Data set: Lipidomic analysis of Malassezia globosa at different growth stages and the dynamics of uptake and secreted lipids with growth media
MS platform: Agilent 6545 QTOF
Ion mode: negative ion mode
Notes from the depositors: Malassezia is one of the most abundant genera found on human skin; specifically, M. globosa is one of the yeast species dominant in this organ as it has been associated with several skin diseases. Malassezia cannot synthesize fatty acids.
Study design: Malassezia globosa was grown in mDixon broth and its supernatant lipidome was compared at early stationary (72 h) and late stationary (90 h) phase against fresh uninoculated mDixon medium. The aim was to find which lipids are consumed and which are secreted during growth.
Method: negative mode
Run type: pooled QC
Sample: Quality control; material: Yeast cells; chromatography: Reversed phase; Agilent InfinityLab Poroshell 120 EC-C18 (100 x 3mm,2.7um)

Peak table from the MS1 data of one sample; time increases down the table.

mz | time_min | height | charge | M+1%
284.269 | 0.74 | 1.2e3 | - | -
159.028 | 0.74 | 1.2e3 | - | -
129.020 | 0.74 | 1.1e3 | - | -
170.833 | 0.74 | 1.1e3 | - | -
205.014 | 0.74 | 3.0e3 | - | -
173.082 | 0.74 | 2.3e3 | - | -
133.009 | 0.74 | 2.1e3 | - | -
130.018 | 0.74 | 1.7e3 | - | -
157.015 | 0.74 | 1.6e3 | - | -
207.045 | 0.74 | 1.5e3 | - | -
161.003 | 0.74 | 1.1e3 | - | -
202.020 | 0.74 | 1.1e3 | - | -
223.798 | 0.75 | 1.9e3 | - | -
221.800 | 0.75 | 1.9e3 | - | -
169.833 | 0.75 | 1.3e3 | - | -
130.996 | 0.75 | 1.3e3 | - | -
163.908 | 0.76 | 1.2e3 | - | -
682.913 | 0.77 | 1.9e3 | 1 | 51
196.994 | 0.78 | 3.0e3 | - | -
288.988 | 0.78 | 2.9e3 | - | -
648.946 | 0.78 | 1.3e3 | 1 | 38
243.124 | 0.78 | 1.0e3 | - | -
348.954 | 0.78 | 2.8e3 | 1 | 32
1397.775 | 0.78 | 1.4e3 | - | -
289.042 | 0.78 | 1.4e3 | - | -
622.946 | 0.78 | 1.3e3 | 1 | 46
341.036 | 0.78 | 1.2e3 | - | -
710.910 | 0.78 | 1.1e3 | 1 | 41
131.071 | 0.79 | 2.8e3 | - | -
708.912 | 0.79 | 2.4e3 | - | -
617.044 | 0.79 | 1.5e3 | 1 | 42
1178.649 | 0.79 | 1.5e3 | 1 | 47
423.036 | 0.79 | 1.3e3 | - | -
770.877 | 0.79 | 1.1e3 | - | -
1353.749 | 0.79 | 1.6e3 | 1 | 64
197.951 | 0.79 | 1.5e3 | - | -
401.038 | 0.79 | 1.1e3 | - | -
851.451 | 0.79 | 1.1e3 | - | -
165.019 | 0.79 | 1.0e3 | - | -
125.097 | 0.80 | 2.7e3 | - | -
1309.724 | 0.80 | 2.2e3 | - | -
277.909 | 0.80 | 2.1e3 | - | -
393.007 | 0.80 | 1.9e3 | - | -
215.005 | 0.80 | 1.9e3 | - | -
449.034 | 0.80 | 1.2e3 | - | -
1441.803 | 0.80 | 1.1e3 | - | -
710.980 | 0.80 | 1.1e3 | - | -
712.977 | 0.80 | 1.1e3 | - | -
145.088 | 0.80 | 1.0e3 | - | -
1221.673 | 0.80 | 2.4e3 | 1 | 67
619.041 | 0.80 | 1.9e3 | - | -
461.071 | 0.80 | 1.6e3 | - | -
763.399 | 0.80 | 1.5e3 | - | -
1266.700 | 0.80 | 1.5e3 | - | -
419.024 | 0.80 | 1.3e3 | - | -
494.059 | 0.80 | 1.3e3 | - | -
545.005 | 0.80 | 1.2e3 | 1 | 52
419.245 | 0.80 | 1.2e3 | - | -
377.997 | 0.81 | 2.5e3 | - | -
742.880 | 0.81 | 2.0e3 | - | -
463.069 | 0.81 | 1.3e3 | - | -
475.086 | 0.81 | 1.1e3 | - | -
421.039 | 0.81 | 2.3e3 | 1 | 33
497.053 | 0.81 | 2.3e3 | - | -
656.997 | 0.82 | 2.8e3 | 1 | 34
490.282 | 0.82 | 2.3e3 | 1 | 38
390.012 | 0.82 | 1.8e3 | - | -
665.029 | 0.82 | 1.4e3 | - | -
392.011 | 0.82 | 1.3e3 | - | -
269.140 | 0.82 | 1.2e3 | - | -
530.112 | 0.82 | 1.2e3 | - | -
667.026 | 0.82 | 1.1e3 | 1 | 51
421.020 | 0.82 | 1.1e3 | - | -
636.962 | 0.82 | 1.1e3 | - | -
673.007 | 0.82 | 1.1e3 | 1 | 56
463.017 | 0.82 | 1.0e3 | - | -
434.020 | 0.83 | 2.6e3 | - | -
378.992 | 0.83 | 2.4e3 | - | -
407.004 | 0.83 | 2.1e3 | - | -
199.098 | 0.83 | 1.1e3 | - | -
666.030 | 0.83 | 1.0e3 | - | -
391.010 | 0.83 | 2.1e3 | - | -
696.929 | 0.83 | 1.7e3 | - | -
722.927 | 0.83 | 1.6e3 | - | -
957.607 | 0.83 | 1.6e3 | - | -
409.001 | 0.83 | 1.5e3 | 1 | 41
357.986 | 0.83 | 1.5e3 | - | -
237.052 | 0.83 | 1.5e3 | - | -
139.113 | 0.83 | 1.3e3 | - | -
219.042 | 0.83 | 1.3e3 | - | -
122.034 | 0.83 | 1.2e3 | - | -
455.023 | 0.83 | 1.1e3 | - | -
671.012 | 0.83 | 1.1e3 | - | -
794.302 | 0.84 | 2.5e3 | 1 | 42
927.596 | 0.84 | 2.2e3 | 1 | 60
249.052 | 0.84 | 1.9e3 | - | -
488.106 | 0.84 | 1.8e3 | - | -
346.006 | 0.84 | 1.5e3 | - | -
387.996 | 0.84 | 1.4e3 | - | -
955.604 | 0.84 | 1.4e3 | 1 | 54
